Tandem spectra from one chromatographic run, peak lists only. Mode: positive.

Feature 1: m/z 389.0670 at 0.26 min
[m=116.9684 h=345, m=134.9786 h=46, m=152.9889 h=25, m=195.0359 h=999, m=371.0545 h=184, m=389.0647 h=68]

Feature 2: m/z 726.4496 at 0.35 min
[m=136.9400 h=67, m=218.9430 h=76, m=284.9725 h=121, m=292.8759 h=74, m=300.9458 h=216, m=316.9203 h=81, m=382.9506 h=47, m=448.9799 h=45, m=464.9542 h=173, m=480.9214 h=60, m=546.9567 h=170, m=562.9303 h=178, m=709.4177 h=197, m=726.4454 h=999]

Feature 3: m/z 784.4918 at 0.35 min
[m=268.8328 h=111, m=276.9019 h=106, m=292.8756 h=202, m=300.9474 h=62, m=316.9186 h=70, m=440.9073 h=64, m=522.7431 h=75, m=522.9130 h=111, m=538.8839 h=70, m=604.7480 h=71, m=620.8914 h=108, m=686.7563 h=150, m=767.4693 h=134, m=784.4888 h=999]

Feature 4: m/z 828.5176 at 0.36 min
[m=268.8302 h=86, m=270.8288 h=104, m=292.8764 h=220, m=294.8739 h=212, m=316.9189 h=73, m=452.8053 h=69, m=532.8158 h=101, m=548.7874 h=79, m=550.7842 h=133, m=648.7551 h=128, m=730.5622 h=72, m=730.7572 h=278, m=811.4907 h=120, m=828.5179 h=999]

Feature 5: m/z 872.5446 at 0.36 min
[m=234.9164 h=139, m=292.8755 h=170, m=316.9200 h=485, m=332.8954 h=222, m=398.9227 h=165, m=414.8971 h=181, m=480.9284 h=158, m=496.8984 h=461, m=578.9064 h=296, m=594.8759 h=457, m=676.8791 h=259, m=692.8574 h=350, m=774.8604 h=461, m=872.5398 h=999]

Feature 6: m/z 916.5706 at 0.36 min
[m=292.8770 h=437, m=294.8737 h=541, m=316.9193 h=346, m=392.9063 h=338, m=458.8784 h=293, m=556.8550 h=372, m=638.6925 h=332, m=638.8567 h=342, m=654.8264 h=361, m=720.6903 h=506, m=736.8375 h=558, m=818.6765 h=999, m=818.8376 h=671, m=916.5815 h=440]

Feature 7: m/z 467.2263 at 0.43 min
[m=136.9413 h=11, m=270.9454 h=18, m=272.9447 h=10, m=273.1239 h=19, m=273.1629 h=15, m=369.1299 h=25, m=369.1677 h=13, m=385.0762 h=16, m=406.9372 h=12, m=407.0290 h=14, m=407.0616 h=19, m=407.1717 h=12, m=458.7874 h=37, m=467.2245 h=999]

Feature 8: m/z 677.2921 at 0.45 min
[m=176.8769 h=10, m=387.0956 h=7, m=595.2927 h=8, m=616.1689 h=19, m=616.2047 h=6, m=617.1212 h=9, m=617.1819 h=247, m=645.2584 h=9, m=660.3799 h=7, m=668.9388 h=22, m=675.1299 h=9, m=677.2908 h=999]

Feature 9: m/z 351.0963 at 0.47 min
[m=59.0633 h=105, m=114.0921 h=180, m=122.0976 h=96, m=127.0864 h=101, m=160.0769 h=279, m=178.0858 h=999, m=220.1326 h=89, m=238.1440 h=127, m=251.1246 h=85, m=269.1196 h=103, m=280.2420 h=108, m=291.1581 h=177, m=319.1947 h=94, m=333.2047 h=155]

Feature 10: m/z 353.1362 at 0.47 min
[m=59.0658 h=202, m=127.0863 h=208, m=148.8884 h=333, m=232.9843 h=999, m=270.9481 h=923, m=271.1210 h=355, m=293.0036 h=777, m=311.1736 h=157, m=317.2127 h=152, m=318.1734 h=235, m=321.1438 h=248, m=335.1894 h=283, m=335.2216 h=150, m=336.2551 h=202]

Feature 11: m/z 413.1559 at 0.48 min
[m=59.0631 h=405, m=148.8862 h=137, m=149.0280 h=151, m=195.0378 h=244, m=228.0860 h=141, m=232.9822 h=600, m=270.9474 h=252, m=293.0062 h=654, m=335.2338 h=190, m=352.8837 h=162, m=353.1049 h=211, m=377.0989 h=134, m=381.1984 h=225, m=413.1520 h=999]

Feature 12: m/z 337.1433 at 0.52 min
[m=59.0654 h=492, m=143.1169 h=109, m=143.1554 h=162, m=201.0452 h=152, m=214.9505 h=61, m=236.1329 h=77, m=269.1895 h=55, m=277.0258 h=98, m=277.1490 h=56, m=279.0919 h=999, m=305.1805 h=132, m=319.2130 h=90, m=319.2313 h=135, m=328.7479 h=68]

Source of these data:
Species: Homo sapiens
Method: QTOF positive mode
Material: white subcutaneous adipose tissue
Data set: Metabolomics Workbench ST000662 - GNPS - Lipidomics of hormone-sensitive lipase variants
